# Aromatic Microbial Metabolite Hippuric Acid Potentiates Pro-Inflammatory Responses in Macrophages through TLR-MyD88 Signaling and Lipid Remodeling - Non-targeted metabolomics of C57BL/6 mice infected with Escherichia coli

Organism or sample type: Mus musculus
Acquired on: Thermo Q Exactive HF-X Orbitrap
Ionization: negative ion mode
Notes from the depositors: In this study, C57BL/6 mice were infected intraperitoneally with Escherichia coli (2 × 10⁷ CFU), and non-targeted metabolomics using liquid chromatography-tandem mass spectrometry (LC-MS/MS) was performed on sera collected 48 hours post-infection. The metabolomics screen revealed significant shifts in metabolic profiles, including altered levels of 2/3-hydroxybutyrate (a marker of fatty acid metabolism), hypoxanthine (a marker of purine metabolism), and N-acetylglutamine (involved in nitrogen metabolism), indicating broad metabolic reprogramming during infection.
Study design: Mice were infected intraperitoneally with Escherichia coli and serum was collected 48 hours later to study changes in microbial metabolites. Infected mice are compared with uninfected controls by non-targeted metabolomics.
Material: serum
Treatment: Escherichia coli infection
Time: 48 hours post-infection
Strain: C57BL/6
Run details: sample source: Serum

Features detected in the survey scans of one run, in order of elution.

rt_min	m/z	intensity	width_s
8.42	73.0295	9.3e5	119
8.42	445.0830	7.3e5	7
8.42	463.0938	7.1e5	8
8.42	174.8989	3.3e5	9
8.42	417.1888	3.3e5	10
8.42	427.1266	3.1e5	11
8.42	353.0901	2.7e5	10
8.42	261.0381	2.5e5	9
8.42	153.0169	2.3e5	11
8.42	166.0511	2.2e5	183
8.42	462.0976	2.1e5	7
8.42	275.0539	1.8e5	10
8.42	549.0567	1.7e5	7
8.42	83.0139	1.7e5	9
8.42	234.9237	1.7e5	36
8.42	595.7721	1.7e5	8
8.43	138.0196	3.0e6	6
8.43	193.0354	2.8e6	10
8.43	547.1693	2.0e6	8
8.43	116.9285	1.6e6	8
8.43	121.0295	1.5e6	23
8.43	129.0193	1.5e6	64
8.43	297.9727	8.7e5	9
8.43	382.0483	5.8e5	9
8.43	206.0105	5.0e5	6
8.43	546.1732	4.7e5	8
8.43	381.0848	4.0e5	9
8.43	425.1112	3.4e5	10
8.43	172.9008	3.2e5	9
8.43	413.1350	3.1e5	6
8.43	419.1786	2.8e5	9
8.43	233.1031	2.7e5	12
8.43	205.0353	2.7e5	11
8.43	231.0875	2.5e5	12
8.43	364.0923	2.2e5	10
8.43	282.0515	2.1e5	6
8.43	386.1120	2.0e5	6
8.43	263.0708	1.9e5	10
8.43	205.0526	1.9e5	10
8.43	375.9503	1.7e5	8
8.45	242.0519	1.1e6	12
8.45	335.0954	1.0e6	13
8.45	281.0272	3.4e5	8
8.45	408.0447	2.1e5	4
8.45	218.0104	1.7e5	12
8.45	177.0404	1.7e5	12
8.47	271.0042	3.2e6	7
8.47	101.0243	2.5e6	6
8.47	126.0114	1.5e6	4
8.47	486.0222	2.5e5	10
8.47	262.0571	2.4e5	8
8.47	286.9780	1.9e5	6
8.49	298.1144	1.3e6	9
8.49	521.0338	2.8e5	10
8.49	306.1003	1.6e5	9
8.51	124.0182	1.2e6	7
8.51	364.1299	3.6e5	10
8.51	187.0612	3.2e5	17
8.51	124.0312	3.2e5	16
8.51	303.1250	2.3e5	15
8.51	429.9564	1.8e5	18
8.53	101.0244	2.7e6	9
8.53	124.0039	1.4e6	10
8.55	124.0042	2.5e6	11
8.55	123.0616	9.1e5	13
8.56	123.9958	1.5e6	7
8.56	124.0134	1.0e6	6
8.56	124.0011	7.1e5	15
8.56	625.0690	1.7e5	12
8.58	124.0024	1.2e6	6
8.58	123.9996	9.2e5	6
8.58	124.0154	8.1e5	8
8.58	306.0751	3.3e5	25
8.58	126.0000	3.2e5	9
8.58	163.9999	2.4e5	13
8.58	253.0565	1.9e5	17
8.60	749.0823	1.1e6	12
8.60	127.0063	6.4e5	12
8.60	81.9531	6.3e5	12
8.60	80.9652	4.4e5	22
8.60	374.0368	4.2e5	7
8.60	250.0214	3.2e5	9
8.60	811.5898	3.1e5	10
8.62	499.0519	3.0e6	11
8.62	111.9471	2.0e6	15
8.62	624.0670	1.4e6	12
8.62	874.0976	9.1e5	10
8.62	106.9808	5.0e5	15
8.62	189.0769	4.3e5	24
8.62	188.0565	3.3e5	8
8.62	936.6043	2.5e5	10
8.62	189.0881	1.9e5	11
8.64	125.0043	2.0e6	15
8.64	171.0064	1.2e6	10
8.64	626.0622	2.9e5	13
8.64	226.0487	2.3e5	9
8.64	128.0073	1.9e5	16
8.66	124.0105	2.5e6	12
8.66	124.0184	1.6e6	9
8.66	124.0115	1.3e6	10
8.66	197.0220	5.8e5	8
8.66	242.0801	3.5e5	10
8.66	135.0451	2.4e5	147
8.68	256.0957	7.7e5	9
8.68	124.0157	7.1e5	10
8.68	123.6062	5.6e5	11
8.68	124.4104	5.3e5	15
8.68	252.0548	1.8e5	10
8.68	554.1589	1.7e5	11
8.68	207.9898	1.7e5	15
8.70	88.0404	3.0e6	3
8.70	202.0721	2.5e6	4
8.70	318.0960	1.2e6	10
8.70	76.9700	1.0e6	25
8.70	381.1105	9.3e5	11
8.70	246.0983	9.1e5	8
8.70	492.1205	5.4e5	12
8.70	382.0484	4.4e5	12
8.70	245.0126	4.2e5	11
8.70	314.0778	3.5e5	10
8.70	250.0393	1.8e5	7
8.71	101.0244	3.2e6	8
8.71	161.0455	3.0e6	24
8.71	143.0349	2.0e6	31
8.71	278.9815	6.3e5	22
8.71	99.0088	3.2e5	26
8.71	261.0381	3.0e5	19
8.71	117.0921	1.7e5	126
8.73	138.0196	3.2e6	19
8.73	87.0451	1.1e6	34
8.73	630.1221	3.3e5	4
8.73	505.1068	2.9e5	4
8.73	286.9780	2.0e5	4
8.75	84.0091	2.6e6	16
8.75	72.9931	7.0e5	23
8.75	149.0455	4.6e5	29
8.75	511.1614	4.2e5	4
8.75	353.0962	4.0e5	6
8.75	125.0242	3.5e5	21
8.75	379.0691	2.4e5	17
8.75	74.9908	1.7e5	130
8.77	161.0455	2.9e6	8
8.77	191.0198	2.7e6	8
8.77	359.1198	2.4e6	10
8.77	547.1693	1.9e6	11
8.77	119.0349	1.9e6	29
8.77	277.0589	1.3e6	7
8.77	382.1041	8.8e5	12
8.77	131.0348	7.5e5	30
8.77	232.0828	3.6e5	8
8.77	555.1551	3.0e5	11
8.77	112.0166	2.7e5	31
8.77	175.0612	2.6e5	15
8.77	141.0169	1.7e5	11
8.79	147.0299	2.8e6	10
8.79	255.9851	2.4e6	18
8.79	125.0177	1.8e6	9
8.79	267.0723	1.6e6	9
8.79	123.9974	5.8e5	17
8.79	228.0814	4.9e5	11
8.79	546.1731	4.8e5	11
8.79	386.1467	4.1e5	7
8.79	98.0069	2.8e5	9
8.79	91.7774	2.4e5	12
8.79	91.7783	2.1e5	13
8.79	254.9889	2.0e5	16
8.79	167.0576	2.0e5	84
8.81	91.0221	2.9e6	24
8.81	85.0295	1.1e6	39
8.81	445.0830	5.8e5	10
8.81	92.0475	3.9e5	11
8.81	779.3567	1.8e5	7
8.83	101.0607	1.6e6	27
8.83	131.0591	5.4e5	9
8.83	801.6507	2.3e5	11
8.83	83.0139	2.2e5	13
8.84	71.0138	3.1e6	4
8.84	256.9776	1.4e6	18
8.84	112.0516	1.4e6	10
8.84	261.1317	1.2e6	9
8.84	341.1501	6.3e5	13
8.84	392.2015	5.3e5	10
8.84	309.1095	3.5e5	9
8.84	89.0374	2.8e5	9
8.84	96.0203	2.7e5	7
8.84	654.3413	2.6e5	9
8.84	255.9814	2.4e5	15
8.84	785.4114	2.3e5	7
8.84	463.0937	2.1e5	13
8.84	205.0525	1.9e5	19
8.84	367.0915	1.7e5	6
8.86	175.0248	1.5e6	20
8.86	283.0299	1.1e6	12
8.86	259.0572	3.6e5	12
8.88	282.0335	2.9e5	7
8.88	143.0713	2.7e5	12
8.88	130.0651	2.4e5	9
8.88	362.0069	1.9e5	9
8.90	283.1138	2.9e6	10
8.90	361.0075	2.2e6	10
